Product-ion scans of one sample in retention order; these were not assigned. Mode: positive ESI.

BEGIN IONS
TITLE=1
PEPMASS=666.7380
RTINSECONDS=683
121.1199 8
132.1233 11
169.2001 8
252.3046 42
264.3068 100
265.3104 22
274.9628 8
278.3245 12
282.3200 25
618.6943 12
630.7101 9
631.7186 8
648.7193 8
663.8554 9
END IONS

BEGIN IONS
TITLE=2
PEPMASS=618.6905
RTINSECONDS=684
180.0855 17
239.1861 29
256.2968 18
264.3111 32
282.3180 20
284.3372 19
291.2767 16
341.3607 20
380.3828 17
459.5256 16
615.4266 16
616.5892 17
616.6746 18
618.6823 100
END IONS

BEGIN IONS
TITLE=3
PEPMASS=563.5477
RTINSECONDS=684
95.1032 15
104.1264 15
122.1177 16
124.1086 19
147.1231 17
149.0490 17
177.1868 16
193.0491 17
284.3385 100
285.3385 18
325.3719 16
520.6636 16
522.6620 18
560.6706 29
END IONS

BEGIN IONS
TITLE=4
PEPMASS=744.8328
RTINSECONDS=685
120.9692 21
184.0730 31
279.1778 18
307.2895 18
466.5331 100
467.5428 28
601.5211 20
603.5318 27
605.5515 29
619.5417 17
688.6279 30
741.6951 19
742.8206 19
744.8328 50
END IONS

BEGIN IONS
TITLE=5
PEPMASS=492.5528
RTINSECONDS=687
190.1603 10
226.2548 13
240.2736 17
242.2847 23
254.2849 13
268.3019 19
270.3308 10
272.3070 12
282.3184 13
478.5391 21
483.6704 12
490.3188 11
490.5369 28
492.5530 100
END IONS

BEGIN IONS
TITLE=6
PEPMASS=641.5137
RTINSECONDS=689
121.0989 19
166.1000 18
264.2672 100
265.2732 48
283.2760 26
312.3344 18
339.2946 29
368.3847 19
510.5660 20
521.5925 21
574.5082 21
582.6376 24
590.5814 24
641.5182 76
END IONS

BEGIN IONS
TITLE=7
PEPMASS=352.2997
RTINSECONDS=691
101.0409 14
124.0843 14
126.0316 12
152.1144 10
167.0770 12
194.0630 12
217.1292 13
265.2720 13
292.1918 10
308.2219 10
310.3448 10
335.1596 12
336.1392 12
352.3012 100
END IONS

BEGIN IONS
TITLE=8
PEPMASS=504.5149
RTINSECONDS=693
98.9898 24
121.0983 23
132.1019 21
166.0950 23
175.0929 25
200.2036 21
220.0897 23
228.0849 23
252.2787 22
383.1346 23
390.0367 23
501.5245 90
502.5287 74
504.5208 100
END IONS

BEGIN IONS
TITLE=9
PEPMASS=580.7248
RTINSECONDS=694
195.1516 34
241.3038 23
256.2998 76
257.3087 29
258.3080 28
284.3356 53
296.3698 52
310.3616 29
520.6564 100
521.6586 38
563.6776 26
577.6403 30
578.7445 27
580.7270 47
END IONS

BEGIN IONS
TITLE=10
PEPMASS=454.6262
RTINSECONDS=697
166.1440 99
171.1837 83
181.9983 72
203.9876 76
218.0060 94
226.9160 76
282.1870 81
284.1978 72
289.2675 100
309.2429 79
357.2782 90
449.8075 79
452.8019 93
453.0770 72
END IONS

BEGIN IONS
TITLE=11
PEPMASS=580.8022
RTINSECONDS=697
134.1280 43
148.0099 56
227.1887 39
271.3393 44
464.6551 85
492.6880 69
493.6984 100
510.7050 68
520.7319 96
521.7347 79
562.6943 46
562.7451 42
578.7745 49
580.8032 66
END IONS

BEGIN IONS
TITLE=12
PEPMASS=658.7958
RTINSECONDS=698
118.1206 15
123.1579 18
127.1074 12
255.3043 12
361.4162 12
494.6962 16
510.7036 18
518.7037 12
537.7198 13
538.7437 21
539.7620 12
649.8301 14
655.8291 13
658.7994 100
END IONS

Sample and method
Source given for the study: Pseudomonas aeruginosa group
Instrument: maXis
Setting: pH 6
Material: sputum culture in artificial CF medium
Data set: WinCF pH Experiments
Keywords: cystic fibrosis
MassIVE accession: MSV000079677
